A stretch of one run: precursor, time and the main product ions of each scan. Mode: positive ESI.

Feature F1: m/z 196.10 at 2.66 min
80.94 12
89.99 5
111.10 4
112.07 7
126.01 6
133.32 5
135.03 6
136.13 4
137.07 5
140.09 15
150.10 5
150.94 14
152.06 4
152.98 9
154.04 12
154.85 100
161.08 34
167.86 11
168.72 6
177.17 11
177.97 45
178.96 43
196.17 16

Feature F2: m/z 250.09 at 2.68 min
73.96 5
103.06 14
119.89 100
129.94 25
157.89 25
208.86 11
232.04 46

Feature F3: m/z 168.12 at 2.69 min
125.89 9
126.92 22
149.76 25
150.98 100
167.98 4

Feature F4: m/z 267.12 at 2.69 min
155.12 5
160.97 6
184.99 19
210.89 10
212.97 4
221.05 9
225.16 5
231.13 8
239.15 8
240.08 5
249.17 100
250.09 11
267.31 6

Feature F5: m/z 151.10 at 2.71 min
88.93 100
106.95 11
132.94 61

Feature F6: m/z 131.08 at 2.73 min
74.00 5
84.93 100
85.88 15
86.94 36
88.04 4
89.91 87
100.94 28
102.89 5
109.86 22
112.89 52
113.91 76
118.98 5
131.02 33

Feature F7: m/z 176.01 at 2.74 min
86.84 5
130.04 21
131.03 10
131.75 7
132.93 11
133.93 8
134.78 31
135.29 4
141.10 5
155.03 7
157.93 100
159.10 28
166.71 26

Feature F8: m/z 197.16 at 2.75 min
105.01 5
135.03 37
137.03 10
140.93 10
150.92 11
152.05 7
153.19 4
154.99 14
155.82 10
160.94 11
161.94 7
169.20 6
175.90 8
176.96 7
179.08 100
180.05 13
182.96 5

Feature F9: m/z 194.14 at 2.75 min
134.94 16
138.12 7
151.03 39
151.95 4
152.87 100
159.05 4
166.03 13
170.77 6
176.01 23
177.08 36
194.17 18

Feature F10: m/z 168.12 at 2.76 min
109.03 6
110.97 23
126.01 5
127.99 4
132.84 18
141.08 8
150.98 36
151.98 100

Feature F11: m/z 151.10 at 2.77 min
88.91 42
89.85 91
107.08 4
107.98 19
125.14 4
133.98 100

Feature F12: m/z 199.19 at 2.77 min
68.86 4
81.05 4
82.02 6
83.04 10
83.97 6
95.06 3
95.96 4
97.12 6
98.10 7
107.01 3
107.96 6
110.97 13
111.91 4
115.00 4
120.95 4
122.10 4
153.03 3
157.09 3
157.93 73
163.14 12
181.07 33
182.09 4
199.18 100

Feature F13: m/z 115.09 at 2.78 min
69.03 12
71.85 21
72.87 16
73.84 56
87.02 19
88.08 11
94.28 11
94.91 7
96.96 100
97.56 4
98.07 21
115.01 14

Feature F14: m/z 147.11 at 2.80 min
73.89 100
100.90 5
105.95 10
128.88 20
129.89 14
147.17 7

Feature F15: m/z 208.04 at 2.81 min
107.08 7
121.16 5
133.15 6
149.12 17
150.29 6
151.18 7
152.16 6
161.95 8
164.21 4
165.00 6
166.81 100
169.98 4
172.47 6
180.39 6
184.86 16
189.04 12
190.14 45
191.05 32
207.90 27

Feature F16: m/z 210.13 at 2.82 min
151.08 14
151.86 4
154.04 11
167.91 6
168.85 100
173.95 18
183.16 14
191.93 17
192.83 16
194.21 10
201.04 22
210.22 8

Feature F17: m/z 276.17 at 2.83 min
115.05 5
126.28 15
132.34 14
144.86 14
153.05 6
156.03 5
173.26 8
185.95 10
192.36 5
194.12 14
197.04 21
201.14 12
203.95 4
208.24 12
219.29 11
223.03 5
231.45 6
232.94 5
233.79 8
234.89 100
243.89 7
248.00 12
253.04 28
257.77 82
258.30 30
259.00 27
260.30 6
267.32 36
275.97 62

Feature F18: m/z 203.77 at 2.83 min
82.93 4
85.96 8
131.94 55
157.16 67
158.20 10
162.14 7
162.91 100
180.94 33
185.06 37
186.02 5
186.98 7

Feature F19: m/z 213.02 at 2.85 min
87.89 9
93.90 9
95.08 6
112.96 8
114.93 4
118.99 10
149.13 6
166.86 54
168.14 5
170.23 5
171.88 5
177.21 13
185.07 5
194.00 7
195.10 100
195.96 14
213.11 9

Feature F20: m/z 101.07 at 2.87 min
55.76 8
58.03 6
58.92 41
59.85 100
73.03 11
73.97 17
83.05 52

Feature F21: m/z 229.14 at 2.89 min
128.97 25
146.96 39
151.01 5
186.99 6
187.95 6
193.09 11
201.07 6
211.00 100
229.09 5

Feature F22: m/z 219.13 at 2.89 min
86.02 5
132.01 49
173.09 100
176.98 8
178.01 7
183.02 4
191.04 5
201.02 99

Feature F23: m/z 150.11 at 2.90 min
128.94 4
129.45 24
131.87 9
132.93 100
138.28 10
150.08 4

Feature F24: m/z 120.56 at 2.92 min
73.96 11
75.62 7
77.80 31
78.81 11
92.10 11
99.36 47
99.99 11
101.98 100
120.70 5

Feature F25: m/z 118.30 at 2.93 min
71.89 25
73.94 10
74.83 8
75.88 13
76.81 21
85.00 15
89.94 43
97.44 100
99.99 73
106.26 20
117.97 19

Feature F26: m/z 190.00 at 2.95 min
69.98 4
101.02 7
123.10 4
129.04 11
130.80 5
134.23 4
142.98 15
144.11 42
144.86 5
145.81 17
147.82 20
148.96 100
154.42 6
162.05 8
166.95 5
170.93 21
171.97 61
173.00 29
178.61 4
190.03 26

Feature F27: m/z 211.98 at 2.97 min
111.13 8
118.88 10
138.18 5
152.23 5
153.21 7
155.33 7
161.31 9
165.25 5
166.17 12
167.25 6
169.86 11
170.90 100
173.85 9
174.47 9
175.83 22
183.06 15
184.03 9
193.10 24
194.04 32
195.15 16
202.10 6
211.98 36

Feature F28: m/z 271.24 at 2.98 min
198.17 23
211.19 7
225.94 10
227.00 5
229.42 7
229.97 5
232.81 4
234.85 7
253.03 28
253.97 100

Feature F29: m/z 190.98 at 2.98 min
134.94 6
144.92 16
149.10 7
149.86 100
163.08 9
168.03 12
172.93 27
174.00 7
191.13 8

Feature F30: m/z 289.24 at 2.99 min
144.94 18
155.12 6
169.94 6
171.19 7
189.91 20
192.68 23
195.27 5
200.20 6
202.01 20
212.99 8
214.12 100
216.51 13
229.13 50
247.89 95
248.61 4
250.22 25
257.08 10
257.73 17
260.39 14
270.98 32
272.47 16
279.11 31
279.79 7
280.77 20

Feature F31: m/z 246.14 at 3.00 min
200.08 13
211.02 7
228.04 75
229.06 100

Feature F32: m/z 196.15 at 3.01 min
80.96 6
88.93 7
89.99 7
94.94 11
111.96 6
133.04 16
134.06 6
134.89 4
137.06 5
138.14 12
139.90 5
149.02 4
149.91 30
150.95 100
153.99 13
154.96 17
160.96 29
167.89 23
177.12 5
177.97 52
178.92 42
196.06 40

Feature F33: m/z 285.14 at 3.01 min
195.12 5
197.01 38
211.14 5
226.03 77
229.28 4
239.07 8
241.10 30
243.92 4
249.21 11
267.11 34
270.07 100
285.39 5

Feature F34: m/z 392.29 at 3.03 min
148.92 100
149.89 41
166.95 18
167.89 14
260.43 10
261.62 9
279.03 20
279.94 28

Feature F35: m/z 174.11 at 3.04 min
71.20 5
71.91 4
73.81 3
86.96 5
89.39 7
97.91 3
100.97 3
113.92 17
114.93 9
118.13 22
123.90 7
126.08 7
128.00 36
129.07 5
129.99 7
131.02 10
131.96 63
132.89 76
137.94 11
141.82 8
144.99 4
146.03 6
153.34 5
156.01 52
157.03 47
162.02 14
165.20 8
174.09 100

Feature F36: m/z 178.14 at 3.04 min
87.86 100
104.94 4
116.01 28
131.92 13
136.98 16
149.00 9
149.95 12
151.17 4
157.97 16
160.01 19
166.97 5
168.91 8

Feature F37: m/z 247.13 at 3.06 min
71.95 12
118.00 100
184.01 6
229.08 19
229.99 38

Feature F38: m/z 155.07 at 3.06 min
72.95 7
94.88 5
97.07 3
108.96 29
110.93 3
113.09 4
113.88 15
120.17 4
123.90 4
127.06 3
128.22 5
133.91 10
134.44 3
134.95 3
137.04 54
146.08 4
154.98 100

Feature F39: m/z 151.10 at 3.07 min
88.86 100
106.95 11
109.86 11
129.75 11
130.41 24
132.94 69
133.96 60
138.94 7

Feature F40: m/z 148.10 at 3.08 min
73.05 9
86.09 10
88.88 6
102.01 11
105.04 14
114.96 19
115.93 52
119.20 11
126.93 17
127.49 46
128.03 6
129.88 100
131.03 22
138.54 10
148.01 95

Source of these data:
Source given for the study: sea water
Acquired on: TSQ Vantage (Thermo Scientific)
Setting: coastal bay, surface water
Material: surface seawater
Method: reverse phase LC, TSQ Vantage SRM, ESI
Title: MetaboLights MTBLS293 - GNPS Metabolites from surface seawater collected in Narragansett Bay
Tags: sea water
MassIVE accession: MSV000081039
